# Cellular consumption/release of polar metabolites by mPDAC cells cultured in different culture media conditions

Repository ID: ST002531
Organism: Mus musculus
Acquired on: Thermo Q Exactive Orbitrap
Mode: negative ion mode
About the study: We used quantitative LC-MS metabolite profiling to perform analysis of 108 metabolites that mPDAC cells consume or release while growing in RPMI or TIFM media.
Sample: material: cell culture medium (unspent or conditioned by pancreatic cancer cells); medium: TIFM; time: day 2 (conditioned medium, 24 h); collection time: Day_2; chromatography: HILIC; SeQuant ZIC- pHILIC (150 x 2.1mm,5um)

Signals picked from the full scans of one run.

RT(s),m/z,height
551,97.521,5.3e4
551,162.539,5.1e4
551,256.744,4.7e4
551,165.602,4.6e4
551,74.194,4.6e4
551,85.251,4.3e4
551,136.087,4.1e4
551,74.844,3.8e4
551,211.733,3.6e4
551,85.161,3.1e4
551,80.141,3.0e4
552,162.840,1.2e5
552,220.015,8.8e4
552,294.400,6.9e4
552,586.757,6.6e4
552,865.158,6.2e4
552,95.034,6.1e4
552,168.752,5.9e4
552,436.948,5.9e4
552,287.176,5.2e4
552,128.692,5.2e4
552,94.774,4.7e4
552,264.921,4.7e4
552,184.704,4.6e4
552,149.317,4.3e4
552,506.348,4.3e4
552,160.558,4.1e4
552,81.553,4.0e4
552,119.313,3.8e4
552,79.106,3.5e4
553,325.029,1.9e5
553,131.958,1.2e5
553,85.013,1.0e5
553,553.745,9.4e4
553,74.962,9.1e4
553,269.129,8.9e4
553,152.873,6.5e4
553,115.004,6.4e4
553,137.893,5.7e4
553,192.244,5.6e4
553,188.094,5.3e4
553,137.993,5.2e4
553,301.905,4.8e4
553,80.917,4.6e4
553,72.690,4.6e4
553,90.031,4.4e4
553,294.402,4.2e4
553,74.195,3.6e4
553,152.012,3.3e4
554,283.032,2.5e5
554,135.069,2.3e5
554,172.832,1.6e5
554,96.986,1.5e5
554,96.984,1.5e5
554,318.013,1.3e5
554,252.103,1.2e5
554,327.026,7.9e4
554,159.415,6.7e4
554,365.892,6.2e4
554,78.919,5.7e4
554,469.731,4.8e4
554,171.833,4.7e4
554,250.852,4.5e4
554,74.201,3.3e4
554,227.528,3.2e4
556,170.835,2.4e5
556,168.838,2.1e5
556,293.012,1.9e5
556,222.048,1.9e5
556,194.907,1.8e5
556,258.984,1.8e5
556,166.027,1.2e5
556,159.476,1.0e5
556,201.804,8.3e4
556,188.433,4.8e4
556,129.057,4.6e4
556,193.817,4.0e4
556,301.029,3.3e4
556,74.213,3.0e4
557,260.982,1.6e5
557,101.025,9.7e4
557,265.004,7.6e4
557,299.033,7.1e4
557,135.032,6.7e4
557,267.002,5.8e4
557,174.830,5.1e4
558,257.821,4.9e4
558,423.943,4.5e4
559,221.066,7.4e4
559,295.010,7.4e4
559,176.011,5.4e4
559,215.058,3.7e4
559,180.068,3.6e4
559,215.079,2.6e4
559,91.031,2.6e4
560,74.025,2.1e5
560,215.048,9.4e4
560,223.058,9.2e4
560,221.043,7.8e4
560,284.065,5.6e4
560,130.088,3.4e4
560,94.989,2.5e4
561,182.086,1.5e5
561,190.041,1.0e5
561,94.984,9.1e4
561,212.023,7.9e4
561,395.099,7.2e4
561,304.062,5.6e4
561,94.977,3.9e4
561,196.061,3.5e4
561,224.232,2.7e4
563,159.080,7.4e4
563,292.018,6.7e4
563,401.119,5.8e4
563,176.046,4.3e4
563,75.009,3.3e4
564,328.030,8.6e4
564,192.038,3.9e4
564,119.048,3.3e4
565,292.075,1.2e5
565,188.022,8.0e4
565,309.134,5.6e4
565,115.955,2.3e4
566,118.047,6.3e4
566,753.657,4.4e4
566,104.005,3.7e4
566,307.116,3.2e4
566,360.072,2.9e4
567,214.076,6.8e4
567,242.082,5.7e4
567,230.021,5.3e4
567,302.130,4.5e4
567,197.097,4.1e4
567,90.020,3.8e4
567,244.966,3.3e4
567,135.046,3.3e4
567,315.155,2.8e4
569,154.089,3.6e4
569,88.765,2.0e4
570,197.024,1.7e5
570,130.057,1.3e5
570,256.098,1.3e5
570,74.026,1.0e5
570,134.037,8.6e4
570,346.169,8.2e4
570,130.069,8.0e4
570,159.469,6.1e4
570,294.072,6.1e4
570,282.094,5.6e4
570,155.060,5.2e4
570,156.068,3.7e4
570,523.374,3.5e4
570,137.037,3.4e4
570,662.409,3.1e4
570,174.018,2.9e4
570,298.156,2.9e4
570,224.247,2.8e4
570,137.992,2.8e4
571,387.168,2.5e5
571,166.040,2.2e5
571,130.068,1.1e5
571,326.126,9.7e4
571,226.050,7.5e4
571,88.033,7.1e4
571,175.063,6.9e4
571,168.037,6.7e4
571,130.077,6.0e4
571,130.049,6.0e4
571,88.048,6.0e4
571,159.068,5.3e4
571,374.132,5.1e4
571,94.972,5.0e4
571,114.057,4.8e4
571,649.310,4.5e4
571,215.007,3.8e4
571,306.103,3.0e4
571,94.773,2.7e4
571,188.430,2.2e4
571,221.009,2.2e4
571,78.960,2.1e4
571,107.594,2.1e4
571,395.752,2.0e4
571,185.083,2.0e4
572,152.045,2.4e5
572,131.060,1.6e5
572,379.149,1.0e5
572,125.002,8.8e4
572,523.274,4.7e4
572,785.418,4.1e4
572,195.053,3.7e4
572,143.073,2.7e4
572,149.996,2.5e4
572,227.131,2.3e4
572,88.030,2.0e4
572,201.073,2.0e4
573,392.204,1.5e5
573,268.098,1.3e5
573,297.111,7.9e4
573,654.347,7.3e4
573,637.880,5.0e4
